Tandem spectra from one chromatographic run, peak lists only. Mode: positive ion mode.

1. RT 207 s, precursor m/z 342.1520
(174.090, 100)|(105.034, 97)|(323.137, 23)|(201.102, 18)|(191.117, 11)|(106.039, 9)|(175.098, 9)|(174.069, 8)|(294.148, 8)|(163.071, 6)|(176.098, 6)|(329.134, 6)|(144.107, 5)|(228.066, 5)

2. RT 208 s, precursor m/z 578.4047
(578.411, 100)|(560.407, 15)|(145.102, 9)|(161.129, 9)|(270.986, 8)|(295.932, 8)|(511.215, 8)|(118.998, 8)|(397.235, 8)|(443.130, 7)|(315.015, 7)|(357.047, 7)|(460.369, 7)|(524.063, 7)

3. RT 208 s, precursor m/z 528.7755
(528.768, 100)|(520.268, 11)|(371.030, 9)|(468.852, 7)|(469.099, 6)|(502.212, 6)|(76.046, 6)|(472.998, 6)|(310.800, 6)|(307.035, 5)|(331.213, 5)|(462.506, 5)|(149.061, 5)|(367.053, 5)

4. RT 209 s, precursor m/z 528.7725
(528.771, 100)|(463.254, 11)|(450.077, 9)|(161.136, 8)|(482.464, 8)|(446.262, 7)|(457.222, 7)|(147.116, 7)|(163.038, 7)|(185.047, 6)|(186.019, 6)|(416.303, 6)|(449.129, 6)|(384.848, 6)

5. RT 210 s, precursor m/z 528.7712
(528.773, 100)|(519.762, 4)|(266.095, 3)|(499.313, 3)|(416.344, 3)|(347.100, 3)|(357.235, 3)|(180.006, 3)|(432.998, 3)|(342.046, 2)|(355.107, 2)|(268.945, 2)|(446.302, 2)|(525.263, 2)

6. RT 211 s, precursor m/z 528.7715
(528.771, 100)|(519.767, 13)|(449.066, 8)|(254.950, 8)|(145.049, 7)|(241.062, 6)|(268.007, 6)|(519.029, 6)|(521.544, 6)|(377.691, 6)|(458.213, 6)|(349.235, 5)|(453.229, 5)|(132.127, 5)

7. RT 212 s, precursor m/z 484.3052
(484.306, 100)|(431.525, 20)|(481.244, 15)|(473.971, 14)|(357.232, 12)|(200.997, 12)|(336.243, 12)|(351.176, 12)|(261.099, 11)|(339.937, 11)|(348.038, 11)|(353.085, 11)|(186.133, 11)|(306.079, 10)

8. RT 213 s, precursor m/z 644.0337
(641.374, 100)|(512.010, 92)|(374.437, 90)|(636.519, 82)|(540.686, 71)|(172.078, 67)|(223.120, 67)|(605.025, 67)|(122.025, 65)|(427.709, 65)|(470.214, 63)|(607.155, 63)|(599.926, 61)|(431.251, 59)

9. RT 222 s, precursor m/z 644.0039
(644.010, 100)|(93.990, 9)|(500.818, 7)|(559.281, 6)|(498.879, 6)|(541.280, 6)|(233.078, 6)|(442.263, 6)|(326.019, 5)|(623.041, 5)|(330.145, 5)|(564.367, 5)|(479.975, 5)|(223.102, 5)

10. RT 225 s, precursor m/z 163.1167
(149.065, 100)|(160.071, 72)|(137.054, 64)|(105.032, 63)|(118.027, 49)|(144.988, 47)|(151.042, 43)|(116.002, 38)|(113.018, 34)|(140.063, 34)|(119.021, 31)|(128.044, 31)|(150.036, 30)|(135.010, 29)

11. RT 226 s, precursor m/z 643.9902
(284.048, 100)|(555.036, 95)|(373.977, 91)|(517.670, 82)|(149.058, 80)|(347.133, 77)|(569.409, 73)|(610.362, 73)|(343.266, 70)|(98.986, 68)|(218.885, 68)|(354.149, 66)|(460.224, 66)|(527.111, 66)

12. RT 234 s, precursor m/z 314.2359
(149.060, 100)|(85.030, 21)|(198.018, 12)|(278.157, 11)|(105.036, 11)|(207.072, 11)|(98.060, 10)|(312.306, 10)|(163.070, 9)|(163.016, 9)|(215.016, 9)|(227.065, 8)|(289.926, 8)|(161.010, 8)

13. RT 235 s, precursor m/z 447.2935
(447.288, 100)|(445.273, 13)|(254.949, 10)|(325.073, 9)|(227.096, 7)|(236.087, 7)|(137.054, 7)|(335.214, 6)|(445.240, 6)|(193.127, 6)|(204.055, 6)|(253.943, 6)|(352.985, 6)|(219.119, 5)

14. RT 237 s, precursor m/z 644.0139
(644.012, 100)|(451.342, 17)|(397.312, 12)|(485.729, 11)|(493.553, 11)|(640.049, 11)|(126.025, 10)|(237.001, 10)|(335.049, 10)|(363.164, 10)|(377.143, 10)|(591.969, 10)|(121.096, 10)|(529.160, 10)

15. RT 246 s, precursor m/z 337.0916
(331.215, 100)|(335.182, 63)|(302.005, 60)|(296.932, 52)|(320.173, 52)|(85.030, 49)|(228.976, 48)|(218.072, 46)|(326.894, 44)|(291.905, 43)|(202.011, 41)|(231.005, 41)|(199.990, 40)|(247.938, 38)

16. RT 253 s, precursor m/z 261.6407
(241.126, 100)|(250.132, 61)|(223.116, 46)|(200.107, 24)|(232.119, 22)|(214.115, 13)|(183.117, 10)|(148.065, 10)|(191.100, 9)|(259.137, 8)|(195.083, 7)|(195.097, 7)|(167.071, 7)|(250.219, 7)

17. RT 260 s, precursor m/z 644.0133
(644.005, 100)|(486.044, 17)|(601.805, 14)|(95.089, 12)|(385.120, 12)|(262.993, 12)|(594.110, 11)|(406.125, 10)|(429.393, 10)|(596.927, 10)|(437.506, 9)|(466.072, 9)|(526.386, 9)|(603.102, 9)

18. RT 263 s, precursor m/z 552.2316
(529.215, 100)|(395.232, 32)|(493.194, 27)|(511.207, 26)|(413.239, 21)|(512.217, 15)|(530.221, 14)|(299.028, 12)|(432.245, 12)|(530.173, 12)|(494.188, 11)|(532.234, 11)|(433.233, 11)|(499.517, 11)

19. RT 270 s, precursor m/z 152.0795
(129.064, 100)|(128.020, 53)|(150.074, 51)|(138.069, 46)|(109.048, 40)|(133.058, 40)|(120.064, 32)|(138.021, 30)|(146.850, 25)|(111.117, 21)|(117.045, 21)|(120.049, 21)|(107.020, 20)|(108.042, 20)

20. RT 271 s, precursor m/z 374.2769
(355.262, 100)|(356.267, 22)|(239.178, 14)|(374.280, 12)|(245.154, 9)|(213.163, 8)|(199.148, 7)|(337.252, 6)|(145.100, 6)|(247.170, 6)|(357.271, 5)|(185.134, 5)|(273.184, 5)|(159.117, 5)

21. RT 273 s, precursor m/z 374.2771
(355.263, 100)|(356.265, 30)|(239.179, 10)|(374.277, 10)|(245.154, 8)|(213.163, 8)|(337.253, 7)|(199.147, 6)|(254.203, 6)|(227.180, 6)|(159.116, 5)|(145.101, 5)|(357.268, 4)

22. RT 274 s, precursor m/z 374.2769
(355.263, 100)|(356.267, 29)|(239.179, 9)|(374.278, 9)|(213.163, 7)|(159.117, 7)|(245.153, 7)|(145.100, 6)|(337.250, 6)|(273.183, 5)|(254.199, 4)|(319.242, 4)

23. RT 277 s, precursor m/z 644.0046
(303.034, 100)|(320.061, 97)|(601.222, 95)|(122.060, 92)|(341.942, 92)|(118.004, 82)|(185.037, 80)|(530.750, 80)|(554.195, 80)|(593.766, 77)|(393.140, 74)|(524.330, 74)|(538.801, 74)|(549.211, 74)

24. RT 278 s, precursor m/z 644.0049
(644.014, 100)|(403.253, 15)|(371.219, 12)|(423.764, 12)|(357.250, 12)|(609.326, 12)|(160.017, 11)|(438.023, 11)|(415.025, 11)|(604.077, 11)|(327.135, 10)|(641.862, 10)|(618.941, 10)|(317.073, 10)

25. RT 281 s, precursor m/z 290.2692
(290.265, 100)|(242.250, 36)|(227.988, 13)|(122.078, 12)|(188.027, 12)|(133.021, 12)|(197.095, 11)|(266.945, 10)|(250.119, 9)|(116.907, 9)|(118.919, 8)|(175.122, 7)|(200.964, 7)|(271.184, 7)

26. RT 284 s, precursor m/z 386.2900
(386.286, 100)|(85.029, 15)|(145.048, 14)|(165.169, 14)|(109.098, 12)|(299.113, 10)|(154.943, 10)|(343.072, 10)|(360.052, 10)|(225.793, 9)|(162.137, 9)|(184.069, 9)|(320.878, 9)|(345.144, 9)

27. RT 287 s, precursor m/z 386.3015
(289.239, 100)|(123.115, 97)|(95.086, 89)|(318.901, 89)|(109.107, 87)|(371.257, 87)|(95.064, 84)|(205.161, 84)|(294.983, 84)|(78.989, 82)|(109.064, 82)|(212.131, 82)|(225.166, 74)|(308.220, 74)

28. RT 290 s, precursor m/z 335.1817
(213.980, 100)|(308.165, 77)|(317.175, 75)|(151.102, 66)|(333.170, 66)|(237.083, 61)|(190.958, 59)|(250.933, 59)|(263.258, 57)|(324.209, 57)|(335.183, 57)|(309.999, 55)|(315.029, 55)|(305.146, 52)

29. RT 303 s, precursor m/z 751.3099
(437.192, 100)|(438.197, 29)|(439.196, 13)|(118.004, 6)|(438.155, 5)|(437.756, 5)|(676.264, 5)|(690.903, 4)|(195.022, 4)|(337.103, 4)|(529.720, 4)|(656.352, 4)|(707.056, 4)|(192.174, 4)

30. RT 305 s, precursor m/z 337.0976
(335.220, 100)|(262.074, 88)|(223.102, 85)|(99.989, 73)|(317.199, 68)|(335.187, 68)|(249.167, 66)|(289.952, 63)|(296.100, 61)|(320.189, 61)|(277.945, 59)|(318.217, 49)|(271.103, 46)|(206.918, 41)

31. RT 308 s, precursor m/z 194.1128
(135.045, 100)|(151.069, 34)|(182.042, 30)|(130.018, 27)|(160.096, 27)|(167.068, 23)|(115.964, 21)|(183.843, 20)|(134.966, 19)|(136.045, 19)|(170.886, 19)|(152.974, 16)|(190.962, 16)|(154.965, 15)

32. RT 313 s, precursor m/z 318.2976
(318.301, 100)|(300.293, 16)|(288.144, 13)|(99.125, 11)|(149.056, 10)|(273.041, 10)|(297.146, 10)|(247.105, 9)|(81.070, 8)|(150.068, 8)|(156.081, 8)|(286.951, 8)|(260.099, 8)|(246.889, 7)

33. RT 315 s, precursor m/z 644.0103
(644.016, 100)|(601.868, 11)|(466.737, 11)|(393.121, 10)|(419.841, 10)|(252.976, 9)|(523.029, 9)|(296.914, 8)|(339.182, 8)|(587.026, 8)|(193.007, 8)|(346.856, 8)|(602.025, 8)|(317.055, 7)

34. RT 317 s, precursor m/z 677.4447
(677.440, 100)|(121.067, 11)|(565.547, 11)|(529.046, 9)|(537.491, 9)|(538.516, 9)|(566.468, 9)|(90.980, 8)|(340.079, 8)|(385.960, 8)|(184.070, 8)|(363.124, 8)|(513.039, 8)|(586.232, 8)

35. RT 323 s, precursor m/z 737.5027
(737.502, 100)|(734.561, 7)|(184.074, 7)|(668.648, 5)|(582.433, 4)|(605.873, 4)|(300.978, 4)|(625.003, 4)|(695.198, 4)|(503.752, 4)|(194.134, 4)|(345.931, 4)|(278.943, 3)|(337.109, 3)

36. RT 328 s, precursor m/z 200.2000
(200.199, 100)|(181.159, 17)|(132.992, 14)|(196.981, 10)|(126.097, 10)|(81.073, 8)|(159.113, 8)|(176.986, 8)|(84.957, 8)|(182.885, 8)|(198.183, 8)|(118.956, 8)|(158.958, 8)|(188.125, 8)

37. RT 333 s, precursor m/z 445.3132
(445.315, 100)|(443.340, 14)|(345.808, 10)|(404.027, 10)|(414.311, 9)|(136.993, 9)|(408.693, 9)|(276.266, 9)|(353.881, 9)|(257.060, 8)|(425.776, 8)|(419.143, 8)|(331.216, 8)|(403.475, 8)

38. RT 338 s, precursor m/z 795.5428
(795.541, 100)|(662.912, 7)|(462.211, 6)|(267.051, 5)|(763.334, 5)|(771.002, 5)|(692.417, 5)|(793.534, 5)|(117.999, 5)|(438.145, 4)|(648.609, 4)|(710.024, 4)|(117.092, 4)|(436.767, 4)

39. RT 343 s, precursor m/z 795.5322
(279.167, 100)|(601.499, 85)|(732.982, 72)|(589.016, 70)|(169.024, 65)|(666.749, 65)|(155.962, 60)|(278.242, 60)|(625.076, 60)|(691.150, 60)|(717.089, 60)|(729.948, 60)|(748.002, 60)|(261.026, 58)

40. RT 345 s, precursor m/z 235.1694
(235.167, 100)|(179.105, 10)|(193.027, 10)|(99.985, 6)|(139.077, 6)|(203.017, 6)|(92.985, 6)|(216.992, 6)|(173.018, 5)|(195.983, 5)|(114.948, 5)|(178.991, 5)|(194.018, 5)|(132.962, 4)

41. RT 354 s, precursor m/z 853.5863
(853.588, 100)|(202.124, 10)|(338.231, 9)|(851.183, 8)|(519.166, 7)|(496.237, 7)|(733.907, 7)|(430.035, 7)|(577.008, 7)|(100.949, 7)|(214.873, 7)|(226.949, 6)|(555.261, 6)|(378.046, 6)

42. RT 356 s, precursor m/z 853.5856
(853.590, 100)|(449.208, 4)|(791.450, 4)|(184.064, 4)|(106.088, 4)|(340.205, 4)|(384.790, 3)|(841.519, 3)|(331.061, 3)|(293.247, 3)|(406.203, 3)|(418.177, 3)|(842.884, 3)|(143.906, 3)

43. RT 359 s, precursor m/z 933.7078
(355.216, 100)|(635.458, 95)|(337.206, 59)|(636.459, 48)|(356.218, 33)|(261.101, 22)|(373.220, 19)|(338.211, 19)|(319.199, 14)|(635.399, 10)|(246.110, 8)|(343.231, 8)|(637.472, 6)|(337.174, 6)

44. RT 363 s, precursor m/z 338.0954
(241.054, 100)|(128.072, 89)|(158.072, 84)|(187.049, 81)|(83.084, 76)|(329.915, 70)|(291.026, 68)|(146.024, 65)|(296.973, 65)|(323.223, 57)|(232.098, 51)|(266.861, 51)|(131.084, 49)|(184.855, 49)

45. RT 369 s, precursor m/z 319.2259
(275.155, 100)|(273.922, 59)|(215.899, 51)|(135.119, 47)|(166.095, 47)|(302.196, 46)|(271.077, 44)|(184.073, 41)|(305.199, 41)|(297.017, 39)|(314.969, 39)|(317.205, 39)|(105.108, 37)|(206.938, 37)

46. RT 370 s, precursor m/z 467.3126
(467.314, 100)|(465.298, 13)|(403.018, 9)|(440.437, 8)|(189.163, 8)|(462.881, 8)|(377.092, 7)|(81.032, 7)|(409.490, 7)|(217.914, 6)|(372.046, 6)|(418.804, 6)|(443.788, 6)|(465.749, 6)

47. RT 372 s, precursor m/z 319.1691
(319.165, 100)|(212.074, 20)|(171.118, 19)|(274.888, 19)|(215.195, 19)|(261.098, 19)|(295.148, 19)|(297.031, 17)|(124.125, 17)|(140.986, 17)|(275.116, 16)|(201.001, 14)|(288.106, 14)|(246.947, 13)

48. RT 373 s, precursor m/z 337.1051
(337.107, 100)|(292.882, 5)|(93.071, 4)|(250.061, 4)|(274.260, 4)|(244.145, 3)|(132.012, 3)|(212.910, 3)|(315.905, 3)|(324.203, 3)|(140.995, 3)|(225.107, 3)|(257.162, 3)|(320.237, 3)

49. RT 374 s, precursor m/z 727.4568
(727.464, 100)|(544.518, 10)|(317.154, 10)|(213.003, 9)|(256.248, 9)|(218.136, 9)|(166.019, 8)|(561.930, 8)|(586.232, 8)|(163.140, 8)|(566.734, 8)|(339.289, 7)|(122.028, 7)|(598.194, 7)

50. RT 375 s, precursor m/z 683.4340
(683.438, 100)|(539.531, 9)|(399.749, 7)|(597.338, 7)|(176.974, 6)|(174.950, 6)|(166.053, 6)|(681.493, 5)|(657.326, 5)|(653.552, 5)|(303.186, 4)|(134.090, 4)|(270.969, 4)|(328.970, 4)

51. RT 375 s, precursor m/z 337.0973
(176.159, 100)|(335.270, 92)|(335.166, 90)|(309.887, 85)|(163.116, 79)|(290.934, 77)|(275.164, 74)|(270.982, 69)|(304.068, 67)|(334.261, 56)|(189.009, 51)|(164.873, 49)|(192.115, 49)|(127.087, 46)

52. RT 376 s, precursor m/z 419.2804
(419.275, 100)|(331.214, 15)|(359.216, 14)|(395.189, 12)|(253.137, 11)|(136.925, 11)|(155.010, 10)|(267.941, 10)|(303.075, 10)|(325.656, 10)|(332.217, 10)|(397.240, 10)|(344.091, 9)|(109.020, 8)

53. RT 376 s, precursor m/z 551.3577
(551.357, 100)|(104.104, 4)|(180.102, 3)|(259.918, 3)|(499.537, 3)|(257.031, 3)|(465.246, 3)|(285.243, 3)|(254.006, 2)|(328.976, 2)|(200.107, 2)|(443.247, 2)|(506.383, 2)|(534.350, 2)

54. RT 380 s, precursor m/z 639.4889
(339.221, 100)|(639.488, 94)|(357.232, 61)|(375.244, 41)|(358.237, 17)|(340.230, 15)|(321.210, 15)|(376.251, 7)|(359.238, 6)|(341.238, 5)|(188.091, 4)|(257.106, 4)|(322.220, 4)

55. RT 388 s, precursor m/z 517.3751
(517.379, 100)|(310.940, 13)|(402.388, 12)|(430.738, 12)|(453.861, 11)|(315.176, 11)|(444.675, 11)|(393.392, 9)|(435.143, 9)|(514.774, 8)|(167.068, 8)|(169.028, 7)|(436.724, 7)|(255.190, 7)

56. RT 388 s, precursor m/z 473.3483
(473.342, 100)|(471.845, 14)|(400.204, 12)|(447.194, 12)|(471.297, 12)|(166.128, 11)|(361.814, 11)|(219.981, 10)|(318.124, 9)|(253.198, 9)|(146.060, 9)|(367.281, 8)|(160.073, 8)|(281.080, 7)

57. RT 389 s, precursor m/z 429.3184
(429.323, 100)|(85.028, 15)|(427.356, 10)|(120.081, 9)|(153.017, 9)|(370.193, 9)|(86.035, 8)|(301.202, 8)|(317.206, 8)|(99.045, 8)|(271.169, 7)|(427.415, 7)|(211.043, 7)|(251.959, 7)

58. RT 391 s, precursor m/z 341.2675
(339.115, 100)|(293.931, 69)|(279.230, 67)|(285.772, 67)|(90.975, 64)|(80.950, 59)|(228.980, 57)|(307.114, 55)|(240.233, 50)|(265.226, 50)|(297.062, 48)|(105.034, 43)|(204.919, 40)

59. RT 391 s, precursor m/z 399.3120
(341.266, 100)|(357.240, 75)|(368.988, 70)|(397.323, 61)|(240.031, 55)|(389.009, 53)|(381.302, 51)|(115.962, 45)|(302.356, 43)|(343.237, 43)|(258.237, 39)|(259.126, 38)|(335.780, 38)|(232.102, 37)

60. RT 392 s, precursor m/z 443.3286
(385.668, 100)|(85.031, 88)|(143.002, 76)|(441.365, 73)|(343.193, 71)|(441.037, 71)|(251.183, 63)|(240.983, 61)|(427.325, 56)|(136.074, 54)|(175.111, 54)|(204.218, 54)|(252.049, 54)|(262.108, 51)

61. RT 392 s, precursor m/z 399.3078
(399.310, 100)|(396.976, 12)|(149.067, 10)|(116.000, 10)|(397.295, 10)|(233.068, 9)|(129.013, 9)|(109.067, 9)|(137.058, 8)|(386.999, 8)|(136.948, 8)|(242.084, 8)|(146.116, 7)|(168.040, 7)

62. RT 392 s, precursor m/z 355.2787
(355.284, 100)|(331.306, 18)|(184.077, 16)|(313.214, 13)|(314.958, 12)|(184.995, 11)|(353.189, 11)|(85.048, 10)|(350.315, 10)|(200.080, 9)|(169.006, 8)|(99.080, 8)|(147.083, 8)|(212.047, 8)

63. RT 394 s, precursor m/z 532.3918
(532.387, 100)|(530.162, 35)|(233.047, 20)|(341.270, 17)|(344.280, 15)|(171.085, 15)|(308.950, 14)|(132.977, 13)|(345.175, 13)|(278.097, 12)|(348.019, 12)|(453.302, 12)|(486.174, 12)|(497.535, 12)

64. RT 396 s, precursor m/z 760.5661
(184.073, 100)|(185.081, 7)|(125.000, 5)|(707.099, 5)|(624.393, 4)|(296.904, 4)|(460.234, 4)|(619.346, 4)

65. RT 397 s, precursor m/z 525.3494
(525.351, 100)|(354.294, 21)|(509.404, 17)|(483.330, 13)|(258.110, 12)|(341.304, 12)|(522.356, 11)|(134.097, 10)|(465.230, 10)|(421.274, 10)|(504.777, 10)|(106.050, 9)|(476.837, 9)|(184.075, 9)

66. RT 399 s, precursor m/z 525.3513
(525.355, 100)|(341.300, 31)|(342.304, 23)|(184.073, 22)|(509.212, 15)|(512.151, 12)|(83.090, 11)|(115.088, 11)|(426.081, 10)|(109.105, 10)|(247.023, 10)|(348.172, 9)|(508.304, 9)|(285.283, 9)

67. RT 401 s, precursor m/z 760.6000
(184.073, 100)|(760.589, 42)|(185.069, 5)|(86.101, 4)

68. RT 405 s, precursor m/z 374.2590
(374.261, 100)|(149.013, 36)|(337.201, 32)|(263.234, 28)|(81.069, 26)|(206.123, 20)|(372.365, 17)|(80.952, 17)|(243.148, 16)|(131.003, 15)|(348.657, 12)|(328.713, 12)|(167.029, 11)|(245.227, 11)

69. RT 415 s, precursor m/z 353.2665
(353.266, 100)|(331.310, 7)|(232.143, 7)|(351.265, 6)|(332.301, 5)|(335.285, 5)|(309.194, 5)|(338.358, 5)|(331.223, 4)|(209.029, 4)|(216.923, 4)|(331.070, 4)|(351.021, 4)|(351.758, 4)

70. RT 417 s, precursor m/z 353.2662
(353.269, 100)|(351.285, 13)|(107.050, 11)|(90.974, 9)|(184.070, 9)|(313.294, 8)|(351.133, 8)|(133.996, 7)|(235.135, 7)|(344.218, 7)|(181.085, 6)|(185.075, 6)|(131.093, 6)|(178.887, 6)

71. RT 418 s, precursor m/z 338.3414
(338.340, 100)|(321.315, 24)|(135.120, 20)|(95.090, 19)|(241.239, 19)|(128.109, 15)|(143.001, 15)|(197.056, 14)|(279.106, 13)|(99.121, 13)|(286.170, 13)|(184.070, 12)|(217.056, 12)|(111.121, 11)

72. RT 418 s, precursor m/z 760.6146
(184.073, 100)|(185.083, 6)

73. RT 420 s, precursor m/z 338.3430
(338.344, 100)|(107.087, 40)|(97.104, 39)|(217.002, 25)|(184.171, 24)|(172.965, 22)|(135.120, 20)|(217.893, 19)|(84.080, 18)|(184.072, 18)|(109.097, 17)|(154.167, 17)|(178.995, 17)|(206.029, 16)

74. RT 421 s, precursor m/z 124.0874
(124.087, 100)|(116.974, 14)|(108.958, 7)|(83.062, 5)

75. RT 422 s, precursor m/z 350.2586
(350.259, 100)|(331.218, 34)|(223.048, 33)|(121.034, 23)|(95.087, 22)|(151.018, 13)|(167.027, 12)|(113.078, 12)|(172.093, 12)|(331.735, 12)|(112.028, 10)|(145.100, 10)|(164.928, 8)|(239.242, 8)

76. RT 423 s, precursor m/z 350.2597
(350.257, 100)|(331.214, 48)|(149.133, 29)|(85.106, 28)|(91.054, 28)|(309.090, 24)|(223.049, 23)|(280.903, 21)|(115.078, 20)|(149.009, 20)|(213.056, 19)|(121.087, 18)|(131.000, 17)|(80.949, 16)

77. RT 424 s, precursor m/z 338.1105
(338.111, 100)|(328.008, 35)|(121.103, 28)|(247.254, 22)|(109.106, 21)|(296.954, 17)|(135.105, 16)|(164.154, 15)|(169.037, 14)|(303.252, 14)|(277.979, 14)|(83.087, 12)|(218.867, 11)|(296.813, 11)

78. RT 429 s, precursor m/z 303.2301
(303.231, 100)|(158.961, 13)|(86.097, 10)|(241.063, 10)|(191.143, 8)|(290.895, 8)|(151.154, 7)|(207.129, 7)|(121.100, 7)|(221.004, 7)|(167.022, 6)|(212.995, 6)|(286.975, 6)|(88.076, 6)

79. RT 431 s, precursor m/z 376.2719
(340.297, 100)|(335.169, 66)|(144.945, 64)|(369.217, 54)|(285.198, 52)|(357.250, 46)|(358.229, 46)|(244.157, 44)|(337.171, 44)|(309.899, 40)|(313.212, 38)|(339.226, 38)|(349.234, 36)|(357.303, 32)

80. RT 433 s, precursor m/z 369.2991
(367.340, 100)|(326.015, 94)|(331.261, 91)|(237.877, 77)|(309.334, 77)|(135.115, 68)|(348.994, 65)|(184.070, 62)|(189.117, 62)|(366.443, 62)|(113.061, 59)|(345.208, 59)|(128.954, 56)|(239.085, 56)

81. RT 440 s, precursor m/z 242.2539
(95.088, 100)|(85.096, 91)|(84.083, 64)|(97.097, 64)|(153.936, 64)

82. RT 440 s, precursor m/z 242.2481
(242.250, 100)|(95.046, 17)|(83.088, 15)|(187.002, 15)|(137.053, 13)|(156.990, 13)

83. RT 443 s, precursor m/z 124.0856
(124.087, 100)|(108.054, 4)

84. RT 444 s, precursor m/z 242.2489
(242.251, 100)|(83.072, 5)|(182.180, 4)|(224.237, 4)|(83.087, 4)

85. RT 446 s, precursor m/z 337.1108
(121.100, 100)|(167.152, 94)|(275.236, 86)|(236.188, 81)|(313.202, 67)|(125.094, 64)|(147.019, 61)|(331.210, 61)|(189.094, 56)|(303.240, 56)|(332.204, 53)|(298.915, 50)|(311.072, 44)|(335.263, 44)

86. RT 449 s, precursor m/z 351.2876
(351.286, 100)|(82.950, 17)|(184.074, 14)|(99.118, 10)|(264.278, 7)|(143.010, 7)|(349.290, 7)|(117.073, 6)|(343.287, 6)|(225.075, 6)|(331.305, 6)|(349.264, 6)|(189.067, 6)|(131.092, 6)

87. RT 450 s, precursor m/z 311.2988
(270.280, 100)|(271.283, 24)|(247.245, 12)|(265.257, 9)|(99.123, 7)|(143.106, 6)|(144.983, 6)|(193.124, 6)|(83.088, 6)|(191.180, 5)|(95.087, 5)|(109.099, 4)|(309.129, 4)

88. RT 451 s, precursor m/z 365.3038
(365.302, 100)|(130.974, 6)|(184.071, 5)|(279.126, 5)|(363.285, 5)|(107.968, 5)

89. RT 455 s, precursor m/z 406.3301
(406.333, 100)|(339.219, 19)|(360.321, 8)|(388.252, 8)|(357.228, 7)|(166.983, 7)|(124.995, 6)|(337.076, 6)|(184.074, 6)|(377.292, 6)|(85.102, 6)|(176.998, 6)|(338.820, 5)|(109.068, 5)

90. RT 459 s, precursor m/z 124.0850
(124.087, 100)|(80.057, 4)|(116.971, 4)|(107.059, 3)

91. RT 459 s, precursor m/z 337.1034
(337.105, 100)|(219.906, 4)|(189.944, 3)|(139.142, 3)|(335.179, 3)|(140.977, 2)|(151.099, 2)|(335.107, 2)

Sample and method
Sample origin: Homo sapiens
MS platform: impact
Extract: ethanol-water (9:1)
Material: feces
Method: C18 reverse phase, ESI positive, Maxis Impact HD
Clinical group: healthy
Time: day 12
Project: Malawi Legume Study
